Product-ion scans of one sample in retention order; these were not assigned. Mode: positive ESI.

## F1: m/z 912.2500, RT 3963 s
mz | Relative
:-: | :-:
342.0786 | 187
343.0942 | 416
344.0907 | 221
345.1005 | 195
355.0759 | 206
356.1220 | 166
357.0516 | 648
358.0461 | 427
359.0584 | 359
429.0587 | 274
430.0979 | 437
431.0668 | 867
432.0744 | 937
433.1143 | 1000
434.1206 | 411
435.0685 | 257
893.9108 | 225
894.9956 | 373

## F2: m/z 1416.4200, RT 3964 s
mz | Relative
:-: | :-:
429.2763 | 1000
433.0994 | 331
837.7926 | 341
1038.5530 | 166
1130.6515 | 422
1162.0818 | 377
1229.4065 | 280
1254.0081 | 290
1272.2460 | 144
1284.2683 | 389
1306.4554 | 171
1317.9034 | 310
1356.3444 | 657
1373.6843 | 358
1386.7075 | 681
1389.1554 | 338
1398.4994 | 806
1399.1604 | 267

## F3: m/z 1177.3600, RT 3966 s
mz | Relative
:-: | :-:
91.0527 | 13
149.0454 | 28
163.0609 | 56
207.0677 | 16
221.0842 | 24
223.0639 | 77
224.0634 | 22
225.0463 | 30
237.0793 | 1000
238.0798 | 322
239.0760 | 164
240.0791 | 20
273.8214 | 13
281.0512 | 19
311.0975 | 51
312.1004 | 32
413.1387 | 14
768.7147 | 15

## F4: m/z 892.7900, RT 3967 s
mz | Relative
:-: | :-:
183.9990 | 222
549.5933 | 306
573.5497 | 457
575.5558 | 745
577.5256 | 816
579.6383 | 255
591.5273 | 861
592.5771 | 265
593.6000 | 441
603.6340 | 328
611.4987 | 301
618.6357 | 308
619.6576 | 607
637.5980 | 586
829.7859 | 1000
833.6334 | 257
847.8369 | 524
874.9688 | 448

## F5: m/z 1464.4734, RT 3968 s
mz | Relative
:-: | :-:
385.3168 | 675
650.4478 | 553
679.8190 | 374
767.7122 | 552
849.4890 | 881
869.3768 | 797
887.7075 | 532
917.6456 | 959
987.7775 | 551
1031.0670 | 1000
1306.4141 | 808
1388.5850 | 443
1395.8544 | 325
1406.0892 | 162
1406.9812 | 476
1421.0989 | 184
1448.8223 | 294
1464.4880 | 665

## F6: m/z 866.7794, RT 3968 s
mz | Relative
:-: | :-:
184.0015 | 631
549.5745 | 355
550.5386 | 178
551.6140 | 493
552.6356 | 149
553.6767 | 166
565.5658 | 216
577.5730 | 829
591.6211 | 146
592.5807 | 590
593.5503 | 1000
594.5707 | 144
611.5119 | 425
681.5677 | 394
725.6608 | 425
807.6359 | 740
848.8368 | 271
849.8014 | 190

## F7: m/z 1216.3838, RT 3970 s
mz | Relative
:-: | :-:
308.9816 | 487
826.7275 | 741
834.9857 | 390
856.0682 | 393
857.6268 | 733
969.1351 | 514
998.8779 | 457
999.6040 | 601
1032.0619 | 535
1072.7197 | 378
1076.3174 | 513
1155.2295 | 586
1157.2054 | 895
1158.9884 | 974
1161.8134 | 625
1173.2494 | 386
1199.1356 | 1000
1200.2245 | 540

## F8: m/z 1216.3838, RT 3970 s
mz | Relative
:-: | :-:
372.1136 | 79
523.2937 | 151
534.1536 | 62
555.6907 | 113
606.6324 | 165
714.7604 | 110
753.9347 | 284
778.6884 | 85
848.8724 | 175
881.9738 | 375
926.0536 | 94
932.7667 | 524
963.9573 | 97
1117.1957 | 182
1156.3712 | 714
1158.7814 | 71
1180.8156 | 232
1198.9496 | 1000

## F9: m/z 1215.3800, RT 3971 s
mz | Relative
:-: | :-:
399.2211 | 234
858.3738 | 234
912.2771 | 453
913.2223 | 537
1015.0498 | 353
1028.9288 | 228
1069.5389 | 237
1074.8237 | 731
1097.5275 | 488
1103.2015 | 259
1109.1697 | 243
1127.7640 | 376
1155.0997 | 380
1160.1453 | 291
1169.1661 | 365
1172.6482 | 345
1197.3215 | 1000
1198.2825 | 374

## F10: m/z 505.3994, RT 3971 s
mz | Relative
:-: | :-:
223.1750 | 102
281.1162 | 536
282.0930 | 374
283.0416 | 805
341.0905 | 116
389.4733 | 101
416.8479 | 378
418.1754 | 151
447.2903 | 250
448.3145 | 104
459.4171 | 236
460.3798 | 477
463.5143 | 120
469.5049 | 96
487.4541 | 1000
488.3807 | 210
489.2551 | 173
496.9185 | 192

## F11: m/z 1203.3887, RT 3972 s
mz | Relative
:-: | :-:
429.0764 | 879
445.2024 | 236
504.3069 | 149
549.4363 | 179
600.3622 | 459
643.4653 | 195
678.6830 | 152
830.3575 | 281
837.8823 | 175
1000.1528 | 206
1021.2998 | 372
1103.1633 | 304
1127.4386 | 1000
1142.1815 | 273
1142.8672 | 207
1145.3367 | 210
1186.1244 | 314
1187.2699 | 293

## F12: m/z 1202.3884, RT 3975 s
mz | Relative
:-: | :-:
355.1483 | 175
429.1270 | 165
430.1950 | 109
617.6353 | 106
633.4701 | 111
788.7562 | 90
837.7389 | 124
871.8655 | 182
904.5344 | 92
928.9227 | 103
1044.9862 | 94
1104.3168 | 118
1126.1394 | 1000
1143.0551 | 108
1167.9363 | 148
1184.1387 | 102
1185.1274 | 175
1186.0823 | 322

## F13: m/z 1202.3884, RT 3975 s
mz | Relative
:-: | :-:
341.0606 | 99
628.5283 | 124
835.6506 | 103
837.8248 | 108
1035.0785 | 107
1075.0948 | 110
1111.4531 | 96
1124.3910 | 152
1125.3573 | 1000
1126.5514 | 146
1128.0992 | 96
1141.9094 | 159
1143.6711 | 210
1167.0173 | 166
1171.8992 | 118
1173.0347 | 100
1184.2079 | 650
1185.2257 | 146

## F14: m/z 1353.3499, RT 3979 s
mz | Relative
:-: | :-:
751.7732 | 114
823.3925 | 223
837.8259 | 255
909.9633 | 235
947.8876 | 613
974.3994 | 503
981.7466 | 138
1006.0726 | 475
1022.6017 | 560
1222.1101 | 906
1295.4081 | 272
1336.6846 | 1000

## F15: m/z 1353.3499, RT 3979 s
mz | Relative
:-: | :-:
280.9811 | 103
295.0329 | 96
325.0995 | 290
326.0103 | 145
341.0763 | 424
355.1458 | 467
356.1390 | 328
371.1855 | 613
372.1487 | 403
429.0290 | 1000
430.2176 | 303
445.2112 | 871
446.1428 | 617
503.1273 | 100
504.1694 | 187
520.1820 | 139
815.0645 | 93
1335.0635 | 278

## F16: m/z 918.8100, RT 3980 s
mz | Relative
:-: | :-:
575.5494 | 620
577.6412 | 355
579.6108 | 117
591.5873 | 385
593.6245 | 132
601.5557 | 299
603.5898 | 224
605.5071 | 102
616.6055 | 130
617.5479 | 680
619.6051 | 307
637.5225 | 125
756.6624 | 225
855.8562 | 1000
859.6005 | 143
872.6108 | 103
873.8031 | 726
900.7872 | 594

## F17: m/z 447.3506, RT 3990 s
mz | Relative
:-: | :-:
85.1146 | 177
99.0817 | 155
141.0714 | 704
148.9691 | 53
166.9410 | 16
289.0656 | 1000
307.1657 | 339
431.0818 | 43

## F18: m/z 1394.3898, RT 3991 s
mz | Relative
:-: | :-:
898.0986 | 230
982.1161 | 239
996.9486 | 254
1010.2109 | 257
1068.2240 | 168
1082.1069 | 251
1110.1139 | 178
1192.0956 | 473
1229.1516 | 141
1248.6969 | 204
1275.1494 | 408
1287.9685 | 160
1292.5120 | 254
1334.5872 | 275
1335.3502 | 280
1336.5044 | 287
1350.1340 | 128
1376.1517 | 1000

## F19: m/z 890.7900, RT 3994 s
mz | Relative
:-: | :-:
549.5740 | 42
575.5663 | 531
576.6011 | 35
577.5837 | 210
589.5743 | 166
591.5619 | 759
592.4526 | 38
593.5674 | 200
603.6094 | 169
616.5881 | 31
617.5990 | 1000
618.6338 | 34
619.5846 | 375
831.6210 | 131
845.8046 | 110
855.8798 | 49
873.0358 | 48
873.8041 | 226

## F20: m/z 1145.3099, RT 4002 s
mz | Relative
:-: | :-:
149.0454 | 18
163.0604 | 26
207.0670 | 18
223.0636 | 81
224.0633 | 13
225.0453 | 21
237.0790 | 1000
238.0800 | 196
239.0758 | 126
281.0488 | 18
285.0107 | 15
299.0638 | 18
311.0988 | 39
312.0980 | 21
355.0681 | 25
359.0240 | 11

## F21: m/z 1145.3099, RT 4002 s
mz | Relative
:-: | :-:
237.0180 | 1000
238.0547 | 253
239.0064 | 186
267.0440 | 102
311.0364 | 313
313.0972 | 108
341.0499 | 163
355.1161 | 230
356.2118 | 119
371.1046 | 160
385.1350 | 134
430.1646 | 121
445.1373 | 119
446.1766 | 112
459.1682 | 141
503.0950 | 120
607.0936 | 120
757.3058 | 121

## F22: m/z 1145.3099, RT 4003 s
mz | Relative
:-: | :-:
237.0494 | 1000
237.9993 | 304
281.0796 | 100
311.1481 | 192
312.1133 | 106
341.0883 | 189
355.1087 | 389
356.0670 | 120
371.0508 | 156
385.0344 | 142
386.1968 | 122
429.1659 | 255
430.0999 | 240
445.2145 | 113
607.2539 | 130
608.2684 | 166
682.3337 | 106
830.1768 | 137

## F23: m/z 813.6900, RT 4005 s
mz | Relative
:-: | :-:
184.0525 | 1000
467.5201 | 12
627.5673 | 20
628.5884 | 142
753.6323 | 61
754.5944 | 39
795.1172 | 16
795.7913 | 225
796.7371 | 25

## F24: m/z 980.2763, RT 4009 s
mz | Relative
:-: | :-:
149.0448 | 1000
221.0842 | 896
222.0845 | 219
225.0426 | 647
239.0939 | 385
281.0508 | 754
282.0510 | 292
285.0095 | 288
299.0615 | 915
300.0626 | 340
341.0179 | 583
342.0182 | 351
355.0694 | 855
356.0708 | 412
359.0283 | 722
360.0289 | 462
415.0365 | 353
416.0360 | 286

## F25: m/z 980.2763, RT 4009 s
mz | Relative
:-: | :-:
147.0655 | 82
149.0448 | 836
167.0553 | 172
207.0316 | 100
221.0841 | 881
225.0426 | 566
239.0947 | 385
266.9990 | 76
281.0512 | 787
285.0094 | 345
299.0617 | 997
341.0179 | 696
344.9760 | 200
355.0695 | 953
359.0285 | 1000
400.9848 | 141
415.0367 | 444
429.0887 | 277

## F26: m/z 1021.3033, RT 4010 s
mz | Relative
:-: | :-:
581.5906 | 363
615.0453 | 562
618.6431 | 378
631.6580 | 797
641.6290 | 618
656.7506 | 564
702.2190 | 438
743.2915 | 604
780.8820 | 344
790.1034 | 351
873.9482 | 490
892.0303 | 527
909.5189 | 382
946.7393 | 666
978.0232 | 382
979.6409 | 766
1004.1725 | 932
1004.9880 | 1000

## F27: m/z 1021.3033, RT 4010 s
mz | Relative
:-: | :-:
627.9319 | 147
632.7279 | 250
659.6957 | 281
660.7078 | 333
661.5735 | 104
747.5110 | 136
838.0262 | 175
839.0114 | 138
877.0010 | 143
921.8324 | 150
930.0299 | 114
945.7399 | 109
958.0502 | 129
961.9513 | 218
963.8087 | 149
986.2845 | 276
1003.1791 | 1000
1003.9955 | 451

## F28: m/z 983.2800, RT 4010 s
mz | Relative
:-: | :-:
149.0446 | 1000
221.0840 | 608
225.0430 | 456
227.0385 | 185
239.0948 | 232
281.0512 | 471
282.0507 | 250
283.0484 | 176
285.0093 | 362
299.0620 | 507
300.0620 | 300
301.0582 | 308
341.0193 | 259
342.0193 | 177
344.9738 | 192
359.0291 | 276
360.0290 | 299
361.0257 | 268

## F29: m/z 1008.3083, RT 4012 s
mz | Relative
:-: | :-:
281.0569 | 665
341.1925 | 512
355.2324 | 720
429.2028 | 858
599.6732 | 284
617.6642 | 279
639.6034 | 561
705.7085 | 433
839.8850 | 374
846.7405 | 272
923.6825 | 530
946.1007 | 303
963.0653 | 315
971.8137 | 268
975.7672 | 330
989.6635 | 712
990.6411 | 1000
991.2704 | 351

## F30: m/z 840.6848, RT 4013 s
mz | Relative
:-: | :-:
197.0393 | 287
231.1499 | 30
237.0856 | 47
527.6371 | 30
543.5578 | 31
545.4893 | 83
595.4912 | 40
597.6360 | 36
599.6674 | 61
601.5293 | 33
655.6476 | 203
763.6956 | 39
777.7465 | 40
779.7064 | 118
780.6947 | 1000
781.6719 | 317
795.6708 | 343
823.7791 | 235

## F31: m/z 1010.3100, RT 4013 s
mz | Relative
:-: | :-:
251.1471 | 231
282.8616 | 203
325.0020 | 321
355.1119 | 368
399.2372 | 446
416.1197 | 362
601.7262 | 259
603.5378 | 191
771.8226 | 263
863.7679 | 235
865.0402 | 194
896.1422 | 248
951.1169 | 173
954.9924 | 313
965.3586 | 277
977.5791 | 242
992.0200 | 1000
992.7487 | 269

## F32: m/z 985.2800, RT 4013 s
mz | Relative
:-: | :-:
149.0448 | 1000
221.0841 | 823
223.0802 | 397
225.0429 | 515
281.0514 | 498
282.0520 | 384
283.0486 | 434
299.0616 | 712
300.0623 | 501
301.0587 | 651
343.0160 | 472
355.0698 | 383
356.0707 | 393
357.0671 | 693
359.0301 | 399
360.0301 | 415
361.0267 | 649
362.0268 | 401

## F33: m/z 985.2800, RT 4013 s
mz | Relative
:-: | :-:
281.0446 | 584
282.0157 | 459
283.0217 | 609
343.0143 | 303
356.1678 | 310
357.0771 | 459
358.0901 | 295
429.1215 | 290
430.1198 | 542
431.1191 | 1000
432.1183 | 777
433.1180 | 438
504.1643 | 359
505.1488 | 679
506.1288 | 703
507.1296 | 377
968.1304 | 329
985.2872 | 765

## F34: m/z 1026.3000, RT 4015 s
mz | Relative
:-: | :-:
283.0202 | 137
343.0815 | 143
371.1862 | 186
373.2277 | 149
525.1749 | 144
631.5385 | 174
665.8684 | 144
829.6854 | 216
837.7255 | 426
939.9271 | 174
966.1637 | 193
966.9709 | 372
969.1670 | 247
974.1455 | 140
977.4268 | 362
990.2323 | 176
1008.0649 | 1000
1009.0408 | 630

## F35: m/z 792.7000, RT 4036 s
mz | Relative
:-: | :-:
491.4284 | 145
492.4470 | 397
493.4512 | 518
494.4658 | 469
495.4397 | 403
520.4910 | 319
521.4916 | 327
547.4717 | 177
548.5104 | 175
549.5145 | 226
574.5792 | 238
575.5690 | 319
602.5858 | 369
603.5743 | 666
651.5757 | 136
757.7074 | 141
774.8514 | 177
775.7317 | 1000

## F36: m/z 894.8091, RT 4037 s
mz | Relative
:-: | :-:
95.0857 | 41
109.1009 | 21
124.9998 | 28
135.1179 | 23
184.0731 | 1000
293.2080 | 27
317.2078 | 21
319.2251 | 42
321.2387 | 38
577.5176 | 53
578.5253 | 25
597.4763 | 32
598.4799 | 20
599.4922 | 32
613.4812 | 65
621.5469 | 22
639.4916 | 52
641.5065 | 22

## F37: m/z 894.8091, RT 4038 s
mz | Relative
:-: | :-:
321.2107 | 170
577.6591 | 859
578.5826 | 463
579.5552 | 551
593.5450 | 325
594.5712 | 342
595.5428 | 313
597.5057 | 247
599.5513 | 144
613.5059 | 259
619.6025 | 178
620.6776 | 744
621.5909 | 1000
639.5360 | 423
836.6930 | 161
859.7802 | 154
876.9056 | 149
877.7865 | 748

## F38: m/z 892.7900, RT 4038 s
mz | Relative
:-: | :-:
549.5455 | 42
576.6740 | 38
577.5773 | 763
579.5501 | 42
591.5443 | 149
592.5493 | 62
593.5520 | 385
595.5234 | 130
597.5339 | 159
599.5387 | 33
605.6040 | 44
618.6840 | 62
619.5597 | 1000
620.2393 | 57
621.6459 | 35
857.8195 | 139
875.1395 | 57
875.7791 | 558

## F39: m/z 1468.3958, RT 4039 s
mz | Relative
:-: | :-:
591.4545 | 242
593.1952 | 316
599.7047 | 259
734.6528 | 131
755.7085 | 461
860.8719 | 557
866.4928 | 780
869.6284 | 847
886.1407 | 314
1023.5906 | 160
1120.0978 | 219
1272.3217 | 1000
1382.9189 | 501
1404.5894 | 233
1408.2559 | 532
1413.1975 | 558
1437.9646 | 170
1450.5126 | 266

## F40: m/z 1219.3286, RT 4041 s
mz | Relative
:-: | :-:
311.0377 | 1000
341.0024 | 562
355.0569 | 797
356.0900 | 764
357.1533 | 589
371.1321 | 668
429.1092 | 924
430.1124 | 656
459.1624 | 544
504.0750 | 671
535.3680 | 501
608.2312 | 733
639.7693 | 517
681.3525 | 682
904.2655 | 557
1187.4950 | 768
1188.4518 | 819
1202.1455 | 929

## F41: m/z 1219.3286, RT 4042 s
mz | Relative
:-: | :-:
311.1570 | 986
341.1273 | 375
355.1178 | 874
355.9926 | 492
372.0200 | 357
385.1594 | 407
386.2024 | 448
429.1030 | 478
430.1133 | 442
459.2947 | 604
460.2566 | 426
503.7923 | 1000
519.2215 | 361
607.3599 | 677
608.2297 | 364
904.3882 | 392
1186.8910 | 482
1187.5660 | 581

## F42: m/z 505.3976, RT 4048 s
mz | Relative
:-: | :-:
221.1291 | 120
223.1745 | 150
281.0249 | 707
282.0039 | 424
283.0241 | 1000
284.0565 | 95
343.0783 | 142
416.1751 | 75
417.0549 | 434
418.0252 | 65
431.4583 | 88
445.4291 | 200
447.2791 | 185
460.2678 | 203
469.4983 | 92
487.3863 | 969
488.4244 | 235
489.2693 | 112

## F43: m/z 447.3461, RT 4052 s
mz | Relative
:-: | :-:
85.0789 | 171
99.0651 | 139
141.0583 | 692
148.9475 | 62
167.0279 | 12
289.0414 | 1000
289.7852 | 17
307.1133 | 301
431.0882 | 47

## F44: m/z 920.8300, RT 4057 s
mz | Relative
:-: | :-:
577.6266 | 483
578.6489 | 44
579.6671 | 46
591.5605 | 79
592.6287 | 40
593.5556 | 329
604.6335 | 40
605.6532 | 57
618.7303 | 99
619.5800 | 1000
620.5789 | 107
621.6442 | 92
639.6001 | 48
835.7607 | 78
838.6945 | 63
857.8005 | 40
875.7211 | 85
903.9286 | 58

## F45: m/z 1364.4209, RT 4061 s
mz | Relative
:-: | :-:
570.3507 | 417
633.2338 | 216
941.1284 | 211
955.4175 | 434
1137.8483 | 858
1146.9576 | 225
1244.9785 | 828
1275.5676 | 475
1305.1663 | 235
1309.3176 | 120
1347.3044 | 1000

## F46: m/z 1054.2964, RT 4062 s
mz | Relative
:-: | :-:
147.0654 | 64
149.0448 | 565
167.0554 | 117
221.0842 | 715
225.0428 | 446
239.0946 | 305
266.9991 | 70
281.0511 | 575
285.0096 | 334
299.0618 | 681
341.0178 | 385
344.9763 | 150
355.0697 | 1000
359.0284 | 530
400.9844 | 111
415.0370 | 289
418.9954 | 55
429.0888 | 114

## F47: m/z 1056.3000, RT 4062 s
mz | Relative
:-: | :-:
149.0448 | 948
221.0841 | 1000
225.0429 | 724
239.0941 | 445
281.0510 | 739
282.0517 | 215
285.0092 | 386
299.0617 | 990
300.0621 | 314
301.0582 | 218
341.0177 | 467
344.9763 | 249
355.0696 | 984
356.0701 | 463
357.0680 | 413
359.0287 | 576
360.0292 | 241
361.0256 | 229

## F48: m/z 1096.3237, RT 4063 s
mz | Relative
:-: | :-:
466.1473 | 149
547.3534 | 78
711.6915 | 247
713.0060 | 248
773.7670 | 151
785.6072 | 133
821.8779 | 97
842.8560 | 132
844.4423 | 243
871.1936 | 120
923.9585 | 145
968.6740 | 173
980.4100 | 177
1012.0601 | 88
1022.9757 | 314
1025.0951 | 110
1037.4995 | 261
1079.1609 | 1000

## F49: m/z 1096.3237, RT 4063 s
mz | Relative
:-: | :-:
288.2863 | 257
494.4147 | 311
522.3588 | 514
778.5865 | 353
790.4290 | 241
809.8971 | 232
814.5946 | 194
871.2433 | 781
881.0127 | 560
945.0785 | 262
949.5902 | 301
958.1023 | 398
981.7317 | 501
1036.2150 | 761
1037.7207 | 422
1050.1929 | 193
1052.0402 | 1000
1078.8485 | 844

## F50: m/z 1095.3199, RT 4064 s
mz | Relative
:-: | :-:
387.2846 | 188
544.5980 | 195
558.0437 | 160
727.5808 | 193
781.8215 | 163
829.3191 | 353
954.0350 | 249
980.8317 | 186
982.3149 | 192
983.5258 | 347
987.0623 | 238
1033.1230 | 183
1033.9875 | 204
1036.5431 | 177
1037.9142 | 165
1060.0535 | 349
1076.9144 | 1000
1078.0623 | 863

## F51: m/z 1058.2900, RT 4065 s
mz | Relative
:-: | :-:
149.0448 | 1000
221.0840 | 688
223.0809 | 351
225.0429 | 616
239.0948 | 374
281.0514 | 553
282.0508 | 272
283.0488 | 305
299.0615 | 743
300.0612 | 377
301.0591 | 299
355.0698 | 591
356.0705 | 372
357.0673 | 721
358.0677 | 282
359.0294 | 308
360.0288 | 309
361.0262 | 347

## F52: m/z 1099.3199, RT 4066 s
mz | Relative
:-: | :-:
266.9254 | 178
281.1414 | 147
355.0950 | 445
429.0696 | 349
445.1772 | 199
471.5028 | 202
520.2266 | 165
837.7152 | 165
904.7324 | 273
924.8375 | 191
996.0369 | 213
1037.9910 | 326
1039.0629 | 383
1042.2185 | 159
1063.1411 | 270
1081.1185 | 1000
1082.0715 | 492
1082.9542 | 175

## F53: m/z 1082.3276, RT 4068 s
mz | Relative
:-: | :-:
391.3415 | 221
421.2757 | 341
429.2280 | 666
503.0961 | 405
664.2737 | 213
726.8274 | 210
838.9681 | 321
893.0071 | 322
967.8744 | 238
1021.9352 | 250
1023.9406 | 622
1025.2156 | 292
1029.1228 | 472
1033.9664 | 405
1038.4194 | 407
1047.0144 | 217
1065.2975 | 1000
1066.0437 | 610

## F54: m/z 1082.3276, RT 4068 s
mz | Relative
:-: | :-:
249.0523 | 165
281.0721 | 308
355.1534 | 1000
503.1117 | 467
533.5054 | 240
577.4053 | 218
710.6378 | 205
756.6428 | 164
837.7688 | 205
906.8783 | 187
919.6646 | 213
970.8240 | 170
978.0388 | 230
1001.0631 | 256
1022.0150 | 241
1023.3241 | 169
1064.1787 | 784
1065.1484 | 589

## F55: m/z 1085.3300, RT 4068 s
mz | Relative
:-: | :-:
373.2767 | 254
429.1197 | 329
430.2697 | 214
432.1771 | 182
503.2945 | 227
574.7206 | 300
578.0507 | 223
578.8547 | 187
686.8169 | 268
865.8193 | 287
964.9269 | 238
969.1534 | 255
998.9042 | 245
1006.9762 | 222
1024.5895 | 388
1040.4818 | 337
1066.9681 | 1000
1068.2604 | 306

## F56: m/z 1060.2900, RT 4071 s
mz | Relative
:-: | :-:
149.0449 | 1000
151.0416 | 273
221.0842 | 598
222.0843 | 284
223.0811 | 360
225.0428 | 446
226.0427 | 233
227.0390 | 324
281.0507 | 281
282.0515 | 223
283.0484 | 445
285.0093 | 317
287.0069 | 379
299.0619 | 427
300.0618 | 288
301.0587 | 488
357.0681 | 286
361.0264 | 314

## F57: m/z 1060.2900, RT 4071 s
mz | Relative
:-: | :-:
281.0268 | 256
282.0790 | 161
282.9862 | 264
283.9546 | 124
343.0106 | 123
355.0577 | 264
356.0484 | 311
357.0615 | 691
358.0486 | 383
359.0347 | 258
431.0981 | 286
432.0517 | 207
433.0648 | 209
505.0894 | 246
506.1223 | 200
507.1078 | 244
1043.2651 | 163
1060.2930 | 1000

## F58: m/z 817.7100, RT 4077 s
mz | Relative
:-: | :-:
183.9969 | 1000
185.0385 | 151
186.0798 | 42
495.4789 | 32
496.4499 | 38
524.5490 | 32
544.5308 | 38
546.4487 | 25
550.4910 | 32
572.5284 | 32
575.5172 | 55
576.5717 | 114
578.5490 | 28
602.6440 | 30
782.7219 | 25
798.7833 | 73
799.7567 | 197
800.8280 | 182

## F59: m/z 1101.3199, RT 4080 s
mz | Relative
:-: | :-:
495.2883 | 239
615.6761 | 308
643.6755 | 343
655.6857 | 351
663.5787 | 200
784.8580 | 245
802.7451 | 211
829.1006 | 242
835.5829 | 222
969.7836 | 224
1000.9008 | 226
1041.1835 | 222
1051.2900 | 240
1055.9546 | 251
1065.8895 | 288
1067.9619 | 268
1082.9570 | 1000
1083.8108 | 437

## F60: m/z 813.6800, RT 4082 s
mz | Relative
:-: | :-:
184.0081 | 1000
599.6266 | 12
627.5001 | 14
628.5833 | 148
753.6107 | 65
754.6215 | 41
794.8621 | 23
795.7585 | 276
796.7540 | 18

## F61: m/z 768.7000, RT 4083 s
mz | Relative
:-: | :-:
467.4938 | 133
468.4814 | 321
469.4716 | 301
493.5008 | 233
494.4776 | 757
495.4607 | 918
496.4553 | 459
497.4559 | 479
521.5214 | 229
522.5341 | 787
523.4911 | 1000
525.5143 | 108
550.5514 | 386
551.5101 | 582
578.5707 | 312
579.5414 | 558
627.5403 | 110
751.7070 | 313

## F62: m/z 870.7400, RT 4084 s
mz | Relative
:-: | :-:
570.5345 | 21
571.5302 | 58
572.5776 | 68
573.5626 | 207
574.5569 | 117
575.5574 | 140
576.5613 | 32
577.5736 | 31
596.5420 | 31
597.5713 | 58
598.5875 | 90
599.5557 | 178
600.5339 | 28
601.5432 | 39
835.8118 | 63
853.0172 | 110
853.7803 | 1000
854.6552 | 24

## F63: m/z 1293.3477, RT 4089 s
mz | Relative
:-: | :-:
281.0781 | 393
311.3013 | 677
325.0500 | 469
341.0344 | 545
342.0735 | 493
355.1770 | 1000
429.1655 | 598
431.0651 | 450
445.1700 | 391
460.3372 | 450
533.2786 | 583
607.4719 | 450
831.5187 | 551
905.3933 | 626
979.3230 | 387
1261.0710 | 677
1263.0813 | 363
1276.3027 | 673

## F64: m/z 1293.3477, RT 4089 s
mz | Relative
:-: | :-:
281.0861 | 474
311.0695 | 1000
312.0911 | 356
355.0896 | 882
372.1763 | 532
385.1693 | 454
429.2456 | 911
430.1677 | 510
459.1354 | 510
503.2001 | 453
533.2097 | 717
605.5372 | 406
607.1735 | 407
682.2316 | 469
756.3004 | 364
904.0891 | 497
1261.4337 | 386
1275.2250 | 765

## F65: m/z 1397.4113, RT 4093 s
mz | Relative
:-: | :-:
385.0676 | 83
459.4103 | 16
575.4800 | 30
829.1243 | 44
979.2948 | 101
1126.8699 | 45
1144.4655 | 58
1214.6642 | 38
1237.2230 | 59
1339.2111 | 63
1349.4541 | 1000
1362.9279 | 91
1380.4874 | 166

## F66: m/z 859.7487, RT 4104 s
mz | Relative
:-: | :-:
523.5413 | 71
531.5337 | 70
560.7313 | 82
561.6557 | 103
562.6790 | 115
563.7027 | 123
576.6252 | 101
586.7097 | 90
599.6455 | 73
600.5763 | 109
601.7471 | 98
602.6000 | 184
603.6577 | 165
604.6276 | 129
718.9297 | 224
799.8289 | 99
841.9227 | 345
842.8239 | 1000

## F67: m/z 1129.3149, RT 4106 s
mz | Relative
:-: | :-:
149.0449 | 892
221.0842 | 1000
222.0844 | 216
225.0428 | 681
239.0947 | 416
281.0512 | 608
285.0097 | 432
299.0618 | 759
300.0620 | 220
341.0179 | 483
342.0182 | 178
355.0697 | 861
356.0705 | 343
357.0677 | 300
359.0285 | 701
360.0292 | 271
361.0258 | 191
415.0361 | 189

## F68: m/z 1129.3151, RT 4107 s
mz | Relative
:-: | :-:
149.0449 | 815
167.0551 | 178
221.0842 | 966
222.0844 | 208
225.0429 | 675
239.0944 | 469
281.0510 | 604
282.0515 | 195
285.0096 | 495
299.0620 | 792
300.0627 | 229
341.0180 | 466
342.0185 | 225
355.0699 | 1000
356.0699 | 463
359.0283 | 660
360.0301 | 316
415.0365 | 232

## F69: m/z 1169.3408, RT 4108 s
mz | Relative
:-: | :-:
572.6026 | 164
647.8060 | 302
693.6407 | 199
711.8418 | 261
818.9954 | 374
869.1306 | 209
900.7219 | 652
1009.1399 | 161
1011.1792 | 393
1011.9781 | 352
1066.2334 | 203
1071.1814 | 221
1096.9653 | 388
1110.9824 | 513
1124.1587 | 319
1151.2439 | 282
1152.1580 | 1000
1153.5636 | 156

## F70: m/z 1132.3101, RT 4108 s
mz | Relative
:-: | :-:
149.0449 | 1000
221.0844 | 943
222.0851 | 271
223.0812 | 261
225.0432 | 743
239.0953 | 431
281.0511 | 490
285.0098 | 335
299.0621 | 592
300.0630 | 355
301.0591 | 341
341.0179 | 397
355.0703 | 642
356.0709 | 435
357.0679 | 553
359.0296 | 435
360.0305 | 296
361.0270 | 427

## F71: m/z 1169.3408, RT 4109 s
mz | Relative
:-: | :-:
477.3497 | 480
514.3270 | 323
546.5918 | 167
590.7084 | 259
694.4850 | 206
811.8475 | 273
841.7743 | 416
916.9532 | 230
922.7036 | 204
1026.1359 | 173
1048.1437 | 224
1072.7537 | 201
1094.9763 | 260
1109.1807 | 177
1125.1455 | 198
1134.1984 | 319
1151.5486 | 1000
1152.2354 | 419

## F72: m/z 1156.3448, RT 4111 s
mz | Relative
:-: | :-:
298.9284 | 163
342.1163 | 263
355.9461 | 179
429.1607 | 335
430.1807 | 557
503.1759 | 161
568.4816 | 236
769.6071 | 252
797.6017 | 210
837.6425 | 218
850.6350 | 160
971.9513 | 172
1026.0427 | 357
1067.0309 | 199
1112.4967 | 555
1121.9618 | 812
1139.1095 | 1000
1140.1178 | 385

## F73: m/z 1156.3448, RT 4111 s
mz | Relative
:-: | :-:
355.1411 | 417
429.1390 | 622
467.2034 | 140
577.2106 | 173
894.8080 | 155
1026.0405 | 273
1068.4000 | 365
1080.3003 | 190
1081.9979 | 125
1093.6284 | 159
1096.1029 | 461
1097.7810 | 198
1098.9952 | 172
1099.7578 | 237
1111.2440 | 1000
1113.3733 | 173
1138.1343 | 820
1139.0137 | 551

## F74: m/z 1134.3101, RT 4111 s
mz | Relative
:-: | :-:
149.0448 | 1000
221.0839 | 953
222.0851 | 358
223.0809 | 438
225.0423 | 625
281.0509 | 368
283.0477 | 310
285.0102 | 351
287.0074 | 306
299.0610 | 457
300.0609 | 331
301.0591 | 439
343.0155 | 307
355.0695 | 468
356.0719 | 411
357.0682 | 743
358.0682 | 331
361.0258 | 538

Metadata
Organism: Mus musculus
MS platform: LTQ Orbitrap Velos
Time: 1 days
Method: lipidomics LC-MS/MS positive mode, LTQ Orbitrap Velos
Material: lung
Dataset: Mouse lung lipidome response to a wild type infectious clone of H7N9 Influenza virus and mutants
